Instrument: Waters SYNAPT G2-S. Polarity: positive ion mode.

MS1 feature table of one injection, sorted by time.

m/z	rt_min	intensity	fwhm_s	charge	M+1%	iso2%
307.152	3.07	8.6e2	25	-	-	-
187.148	3.07	7.1e2	28	-	-	-
219.067	3.07	6.7e2	25	-	-	-
275.127	3.07	5.5e2	81	-	-	-
201.054	3.07	5.3e2	48	-	-	-
467.151	3.13	1.8e3	17	-	-	-
461.105	3.13	1.5e3	37	-	-	-
173.133	3.13	1.3e3	28	-	-	-
279.121	3.13	1.2e3	74	-	-	-
253.142	3.13	1.0e3	77	-	-	-
301.118	3.13	9.5e2	32	-	-	-
469.167	3.13	9.2e2	41	-	-	-
175.149	3.13	8.7e2	45	-	-	-
273.112	3.13	7.3e2	25	-	-	-
353.119	3.13	5.7e2	45	-	-	-
481.217	3.21	2.1e3	24	1	29	-
332.151	3.21	1.7e3	53	-	-	-
196.097	3.21	9.1e2	32	-	-	-
411.162	3.21	7.6e2	32	-	-	-
265.142	3.27	2.0e3	20	-	-	-
393.115	3.27	1.6e3	20	-	-	-
465.175	3.27	8.5e2	44	-	-	-
201.126	3.35	1.9e3	23	-	-	-
219.139	3.35	1.1e3	20	-	-	-
449.141	3.35	9.6e2	36	-	-	-
249.148	3.35	8.7e2	20	-	-	-
313.106	3.35	7.8e2	36	-	-	-
237.043	3.35	4.0e2	45	-	-	-
146.061	3.41	1.8e3	40	-	-	-
229.141	3.41	1.7e3	32	-	-	-
273.167	3.41	1.6e3	20	-	-	-
160.077	3.41	1.5e3	20	-	-	-
219.175	3.41	4.7e2	53	-	-	-
277.106	3.47	1.6e3	23	-	-	-
337.161	3.47	9.5e2	37	-	-	-
401.122	3.47	8.8e2	25	-	-	-
250.111	3.47	5.7e2	36	-	-	-
163.039	3.47	3.7e2	28	-	-	-
136.076	3.54	2.0e3	20	-	-	-
469.180	3.54	1.6e3	25	-	-	-
371.165	3.54	1.2e3	21	-	-	-
233.154	3.54	1.0e3	57	-	-	-
214.987	3.54	5.2e2	36	-	-	-
293.147	3.60	2.2e3	21	-	-	-
239.126	3.60	1.6e3	73	-	-	-
450.177	3.60	1.3e3	20	-	-	-
147.078	3.68	1.2e3	28	-	-	-
301.143	3.68	9.6e2	25	-	-	-
171.149	3.68	6.2e2	116	-	-	-
222.112	3.68	5.5e2	36	-	-	-
305.135	3.74	2.1e3	28	-	-	-
261.109	3.74	1.2e3	16	-	-	-
136.931	3.74	9.4e2	137	-	-	-
427.198	3.74	4.6e2	56	-	-	-
181.124	3.74	3.6e2	28	-	-	-
203.107	3.82	1.3e3	25	-	-	-
401.140	3.82	9.2e2	56	-	-	-
245.895	3.82	8.3e2	40	-	-	-
223.132	3.82	6.0e2	36	-	-	-
195.101	3.82	4.4e2	32	-	-	-
485.197	3.82	3.4e2	20	-	-	-
288.100	3.82	2.8e2	28	-	-	-
477.137	3.88	2.1e3	16	-	-	-
274.201	3.88	2.1e3	28	-	-	-
269.135	3.88	1.6e3	20	-	-	-
189.092	3.88	1.5e3	23	-	-	-
159.957	3.88	6.6e2	65	-	-	-
119.049	3.88	3.1e2	20	-	-	-
215.108	3.93	1.9e3	33	-	-	-
405.113	3.93	1.1e3	15	-	-	-
211.132	3.93	6.9e2	25	-	-	-
277.142	3.93	5.9e2	56	-	-	-
331.115	3.93	3.7e2	33	-	-	-
317.117	3.93	3.0e2	16	-	-	-
251.126	4.01	2.0e3	20	-	-	-
199.180	4.01	1.9e3	20	-	-	-
421.110	4.01	1.8e3	20	-	-	-
423.126	4.01	1.1e3	20	-	-	-
245.078	4.01	5.4e2	20	-	-	-
147.045	4.07	1.7e3	28	-	-	-
191.143	4.07	1.5e3	12	-	-	-
311.147	4.07	1.4e3	28	-	-	-
169.086	4.07	7.4e2	33	-	-	-
209.939	4.07	5.5e2	68	-	-	-
141.019	4.07	5.0e2	32	-	-	-
231.102	4.15	1.2e3	25	-	-	-
271.152	4.15	9.0e2	36	-	-	-
189.054	4.15	8.6e2	28	-	-	-
471.178	4.15	8.5e2	20	-	-	-
471.185	4.15	8.5e2	21	-	-	-
523.251	4.15	6.4e2	32	-	-	-
454.212	4.15	3.0e2	36	-	-	-
281.099	4.21	1.3e3	28	-	-	-
261.113	4.21	1.1e3	61	-	-	-
182.058	4.21	8.5e2	93	-	-	-
523.259	4.21	6.7e2	32	-	-	-
455.190	4.21	5.4e2	53	-	-	-
250.900	4.21	4.6e2	68	-	-	-
133.065	4.29	1.0e3	23	-	-	-
207.138	4.29	9.7e2	45	-	-	-
193.132	4.29	7.1e2	52	-	-	-
467.151	4.29	6.5e2	41	-	-	-
156.042	4.29	5.4e2	65	-	-	-
181.933	4.29	4.1e2	53	-	-	-
115.965	4.34	7.6e2	117	-	-	-
409.147	4.40	2.2e3	32	-	-	-
183.115	4.40	6.5e2	25	-	-	-
204.086	4.40	6.5e2	48	-	-	-
237.110	4.40	6.3e2	53	-	-	-
163.112	4.48	2.0e3	17	-	-	-
409.182	4.48	2.0e3	23	-	-	-
209.115	4.48	1.9e3	17	-	-	-
123.081	4.48	1.9e3	32	-	-	-
143.086	4.48	1.7e3	20	-	-	-
407.107	4.48	1.6e3	40	-	-	-
399.163	4.48	1.1e3	45	-	-	-
455.182	4.48	1.0e3	17	-	-	-
141.070	4.48	9.1e2	51	-	-	-
171.117	4.48	7.9e2	40	-	-	-
281.136	4.48	7.1e2	40	-	-	-
435.198	4.48	5.5e2	23	-	-	-
154.968	4.48	5.3e2	36	-	-	-
199.076	4.54	1.9e3	32	-	-	-
145.102	4.54	1.9e3	28	-	-	-
451.155	4.54	1.9e3	20	-	-	-
199.022	4.54	1.8e3	28	-	-	-
133.102	4.54	1.8e3	17	-	-	-
223.133	4.54	1.8e3	43	-	-	-
203.070	4.54	1.8e3	20	-	-	-
201.128	4.54	1.8e3	25	-	-	-
205.122	4.54	1.7e3	40	-	-	-
263.068	4.54	1.7e3	36	-	-	-
147.117	4.54	1.6e3	28	-	-	-
119.086	4.54	1.4e3	28	-	-	-
171.081	4.54	1.4e3	25	-	-	-
211.112	4.54	1.4e3	28	-	-	-
469.203	4.54	1.3e3	17	-	-	-
189.127	4.54	1.2e3	40	-	-	-
157.101	4.54	1.2e3	36	-	-	-
132.081	4.54	1.1e3	21	-	-	-
109.102	4.54	1.1e3	20	-	-	-
187.112	4.54	1.1e3	32	-	-	-
165.090	4.54	1.1e3	33	-	-	-
232.996	4.54	9.8e2	32	-	-	-
297.167	4.54	8.3e2	28	-	-	-
185.132	4.54	7.4e2	48	-	-	-
203.143	4.54	6.8e2	32	-	-	-
179.106	4.54	6.8e2	51	-	-	-
237.148	4.54	6.4e2	33	-	-	-
201.091	4.54	5.2e2	35	-	-	-
237.079	4.54	4.9e2	28	-	-	-
175.149	4.54	4.0e2	23	-	-	-
233.117	4.62	2.2e3	21	-	-	-
233.153	4.62	1.8e3	28	-	-	-
137.060	4.62	1.5e3	20	-	-	-
273.110	4.62	1.3e3	25	-	-	-
158.962	4.62	1.1e3	218	-	-	-
327.168	4.62	8.0e2	32	-	-	-
215.107	4.62	7.7e2	20	-	-	-
237.935	4.62	4.9e2	144	-	-	-
137.965	4.62	2.6e2	48	-	-	-
271.205	4.68	1.8e3	20	-	-	-
387.163	4.68	1.3e3	16	-	-	-
253.195	4.68	1.3e3	16	-	-	-
141.959	4.68	1.2e3	239	-	-	-
317.211	4.68	1.0e3	12	-	-	-
251.093	4.68	8.9e2	28	-	-	-
467.186	4.68	5.4e2	36	-	-	-
357.841	4.68	2.8e2	51	-	-	-
291.121	4.76	2.1e3	20	-	-	-
299.201	4.76	2.0e3	32	-	-	-
370.222	4.76	1.3e3	20	-	-	-
131.086	4.76	1.2e3	40	-	-	-
235.133	4.76	1.1e3	15	-	-	-
364.062	4.76	9.2e2	32	-	-	-
169.101	4.76	9.2e2	25	-	-	-
217.122	4.76	8.4e2	32	-	-	-
147.081	4.76	8.4e2	25	-	-	-
155.086	4.76	7.3e2	12	-	-	-
195.117	4.76	4.3e2	28	-	-	-
110.976	4.76	4.3e2	73	-	-	-
315.118	4.76	3.9e2	20	-	-	-
115.040	4.76	3.7e2	43	-	-	-
223.169	4.82	1.5e3	28	-	-	-
113.941	4.82	4.8e2	31	-	-	-
269.910	4.82	3.2e2	56	-	-	-
473.240	4.87	1.7e3	15	-	-	-
307.151	4.87	1.2e3	28	-	-	-
166.960	4.87	2.1e2	48	-	-	-
163.076	4.95	2.1e3	20	-	-	-
190.933	4.95	1.8e3	93	-	-	-
411.163	4.95	1.8e3	16	-	-	-
121.065	4.95	1.7e3	23	-	-	-
307.115	4.95	1.6e3	25	-	-	-
218.928	4.95	1.5e3	23	-	-	-
151.923	4.95	1.3e3	136	-	-	-
181.086	4.95	9.7e2	33	-	-	-
308.154	4.95	8.4e2	15	-	-	-
214.917	4.95	4.5e2	59	-	-	-
411.200	4.95	4.4e2	31	-	-	-
156.042	4.95	4.4e2	68	-	-	-
138.990	4.95	3.9e2	71	-	-	-
229.157	4.95	2.8e2	56	-	-	-
177.902	4.95	2.1e2	36	-	-	-
165.091	5.01	1.8e3	36	-	-	-
112.956	5.01	9.2e2	182	-	-	-
208.944	5.01	8.2e2	172	-	-	-
131.951	5.01	6.0e2	145	-	-	-
120.082	5.01	3.5e2	20	-	-	-
220.934	5.01	2.9e2	31	-	-	-
209.117	5.09	2.1e3	21	-	-	-
233.076	5.09	1.9e3	13	-	-	-
203.106	5.09	1.9e3	16	-	-	-
385.146	5.09	1.5e3	23	-	-	-
196.976	5.09	1.2e3	25	-	-	-
149.060	5.09	1.1e3	25	-	-	-
345.097	5.09	9.3e2	25	-	-	-
214.986	5.09	8.8e2	16	-	-	-
124.956	5.09	6.2e2	61	-	-	-
203.071	5.09	5.8e2	16	-	-	-
289.105	5.09	5.4e2	16	-	-	-
145.029	5.09	4.6e2	25	-	-	-
471.159	5.09	3.8e2	24	-	-	-
234.075	5.09	2.8e2	28	-	-	-
126.972	5.15	1.2e3	116	-	-	-
545.062	5.15	8.2e2	33	-	-	-
245.118	5.15	5.5e2	28	-	-	-
179.918	5.15	4.3e2	71	-	-	-
196.912	5.15	4.1e2	129	-	-	-
174.127	5.15	3.1e2	33	-	-	-
193.917	5.15	2.7e2	68	-	-	-
130.967	5.22	1.0e3	97	-	-	-
223.907	5.22	9.5e2	68	-	-	-
159.957	5.22	8.8e2	138	-	-	-
192.949	5.22	6.0e2	132	-	-	-
489.194	5.22	5.8e2	28	-	-	-
184.885	5.22	4.5e2	59	-	-	-
108.081	5.22	2.9e2	23	-	-	-
122.028	5.22	2.5e2	28	-	-	-
123.045	5.22	2.4e2	33	-	-	-
345.178	5.28	1.2e3	28	-	-	-
117.935	5.28	9.9e2	202	-	-	-
209.939	5.28	7.5e2	71	-	-	-
101.940	5.28	4.3e2	116	-	-	-
247.892	5.28	4.2e2	33	-	-	-
116.976	5.28	3.6e2	116	-	-	-
227.884	5.28	2.8e2	31	-	-	-
201.887	5.28	2.8e2	52	-	-	-
329.135	5.28	2.7e2	28	-	-	-
253.195	5.34	2.0e3	16	-	-	-
233.079	5.34	1.6e3	15	-	-	-
236.939	5.34	1.0e3	71	-	-	-
142.967	5.34	8.6e2	136	-	-	-
168.102	5.34	5.6e2	40	-	-	-
135.992	5.34	3.9e2	40	-	-	-
192.924	5.34	2.6e2	49	-	-	-
268.910	5.42	1.6e3	140	-	-	-
297.168	5.42	1.3e3	36	-	-	-
149.024	5.42	9.7e2	16	-	-	-
167.918	5.42	8.0e2	149	-	-	-
114.972	5.42	7.6e2	174	-	-	-
286.919	5.42	5.0e2	48	-	-	-
307.861	5.42	5.0e2	25	-	-	-
181.933	5.42	4.2e2	71	-	-	-
111.969	5.42	2.8e2	49	-	-	-
223.095	5.47	1.7e3	16	-	-	-
245.894	5.47	9.0e2	64	-	-	-
344.151	5.47	8.9e2	20	-	-	-
209.928	5.47	7.7e2	68	-	-	-
250.901	5.47	7.2e2	68	-	-	-
191.941	5.47	7.2e2	56	-	-	-
110.009	5.47	4.6e2	116	-	-	-
143.960	5.47	2.8e2	25	-	-	-
133.065	5.55	2.1e3	20	-	-	-
407.131	5.55	1.2e3	23	-	-	-
249.073	5.55	4.0e2	20	-	-	-
288.920	5.55	2.3e2	25	-	-	-
431.187	5.61	2.2e3	35	-	-	-
115.055	5.61	2.0e3	16	-	-	-
316.212	5.61	5.2e2	20	-	-	-
207.111	5.61	3.2e2	41	-	-	-
217.084	5.69	1.5e3	45	-	-	-
144.992	5.69	8.2e2	189	-	-	-
199.181	5.69	3.6e2	53	-	-	-
145.930	5.69	2.9e2	71	-	-	-
231.136	5.75	1.8e3	12	-	-	-
345.188	5.75	1.5e3	25	-	-	-
191.143	5.75	8.7e2	48	-	-	-
269.137	5.81	9.3e2	15	-	-	-
307.152	5.88	2.2e3	20	-	-	-
189.091	5.88	2.1e3	20	-	-	-
231.101	5.88	2.0e3	37	-	-	-
486.231	5.88	1.6e3	12	-	-	-
221.117	5.88	1.5e3	24	-	-	-
247.096	5.88	1.3e3	36	-	-	-
130.050	5.88	8.1e2	25	-	-	-
193.123	5.94	1.0e3	37	-	-	-
277.105	5.94	5.0e2	33	-	-	-
247.132	6.02	2.1e3	29	-	-	-
225.109	6.02	2.0e3	25	-	-	-
223.096	6.02	1.9e3	24	-	-	-
423.164	6.02	1.8e3	17	-	-	-
372.237	6.02	1.7e3	17	-	-	-
125.987	6.02	1.4e3	270	-	-	-
236.169	6.02	1.1e3	44	-	-	-
201.128	6.08	1.8e3	49	-	-	-
203.070	6.08	1.5e3	50	-	-	-
147.044	6.08	1.5e3	32	-	-	-
217.122	6.08	1.3e3	54	-	-	-
309.167	6.08	1.1e3	78	-	-	-
187.112	6.08	1.1e3	81	-	-	-
427.158	6.16	9.9e2	46	-	-	-
117.960	6.16	5.9e2	40	-	-	-
239.180	6.22	1.9e3	62	-	-	-
161.060	6.22	1.2e3	54	-	-	-
311.146	6.22	1.2e3	24	-	-	-
235.094	6.22	8.0e2	29	-	-	-
161.097	6.28	2.1e3	24	-	-	-
219.138	6.28	1.8e3	49	-	-	-
135.081	6.28	1.6e3	36	-	-	-
267.173	6.28	1.0e3	34	-	-	-
281.136	6.36	1.9e3	20	-	-	-
323.183	6.36	1.8e3	58	-	-	-
177.128	6.36	1.6e3	46	-	-	-
433.145	6.36	1.4e3	24	-	-	-
527.245	6.36	1.2e3	32	-	-	-
429.172	6.36	1.1e3	37	-	-	-
273.221	6.36	8.8e2	34	-	-	-
141.070	6.42	2.1e3	37	-	-	-
289.216	6.42	2.1e3	32	-	-	-
211.148	6.42	2.1e3	37	-	-	-
201.164	6.42	2.0e3	61	-	-	-
128.063	6.42	1.9e3	49	-	-	-
197.133	6.42	1.8e3	34	-	-	-
215.106	6.42	1.7e3	53	-	-	-
165.070	6.42	1.7e3	62	-	-	-
157.101	6.42	1.7e3	62	-	-	-
129.070	6.42	1.6e3	58	-	-	-
185.133	6.42	1.6e3	46	-	-	-
183.117	6.42	1.5e3	58	-	-	-
155.086	6.42	1.5e3	25	-	-	-
249.185	6.42	1.5e3	29	-	-	-
169.102	6.42	1.4e3	62	-	-	-
259.132	6.42	1.4e3	29	-	-	-
152.062	6.42	1.4e3	46	-	-	-
403.186	6.42	1.1e3	17	-	-	-
339.178	6.42	1.1e3	58	-	-	-
351.214	6.50	1.6e3	34	-	-	-
147.081	6.50	1.5e3	66	-	-	-
163.112	6.50	1.3e3	41	-	-	-
275.200	6.50	1.1e3	50	-	-	-
249.148	6.50	1.0e3	53	-	-	-
377.194	6.50	1.0e3	54	-	-	-
305.172	6.50	9.6e2	42	-	-	-
395.240	6.50	8.2e2	79	-	-	-
551.280	6.56	2.1e3	20	-	-	-
427.193	6.56	2.1e3	24	-	-	-
229.158	6.56	2.0e3	20	-	-	-
437.178	6.56	2.0e3	44	-	-	-
353.193	6.56	1.9e3	37	-	-	-
221.154	6.56	1.8e3	71	-	-	-
205.122	6.56	1.8e3	46	-	-	-
232.996	6.56	1.6e3	36	-	-	-
265.178	6.56	1.6e3	49	-	-	-
263.163	6.56	1.5e3	46	-	-	-
130.050	6.56	1.3e3	34	-	-	-
231.174	6.56	8.0e2	46	-	-	-
483.221	6.64	2.2e3	32	-	-	-
143.086	6.64	2.2e3	36	-	-	-
109.102	6.64	2.1e3	41	-	-	-
265.141	6.64	2.0e3	34	-	-	-
287.163	6.64	2.0e3	16	-	-	-
531.218	6.64	1.9e3	17	-	-	-
259.169	6.64	1.9e3	37	-	-	-
454.212	6.64	1.6e3	61	-	-	-
333.206	6.64	1.3e3	29	-	-	-
121.065	6.64	1.2e3	46	-	-	-
261.148	6.64	1.2e3	81	-	-	-
175.148	6.64	1.2e3	78	-	-	-
291.158	6.64	1.1e3	32	-	-	-
315.194	6.64	9.3e2	37	-	-	-
140.069	6.70	1.7e3	82	-	-	-
277.216	6.70	1.6e3	29	-	-	-
595.347	6.70	1.3e3	25	-	-	-
319.151	6.70	1.2e3	49	-	-	-
553.261	6.70	1.1e3	32	-	-	-
463.195	6.70	9.3e2	44	-	-	-
171.149	6.70	7.6e2	60	-	-	-
189.164	6.76	2.2e3	34	-	-	-
377.229	6.76	1.0e3	45	-	-	-
273.147	6.76	9.5e2	37	-	-	-
118.066	6.84	2.2e3	58	-	-	-
199.148	6.84	2.2e3	17	-	-	-
261.185	6.84	1.9e3	17	-	-	-
301.216	6.84	1.7e3	36	-	-	-
227.179	6.84	1.7e3	17	-	-	-
354.134	6.84	1.6e3	17	-	-	-
281.226	6.84	1.6e3	29	-	-	-
465.210	6.84	1.5e3	20	-	-	-
277.178	6.84	1.4e3	46	-	-	-
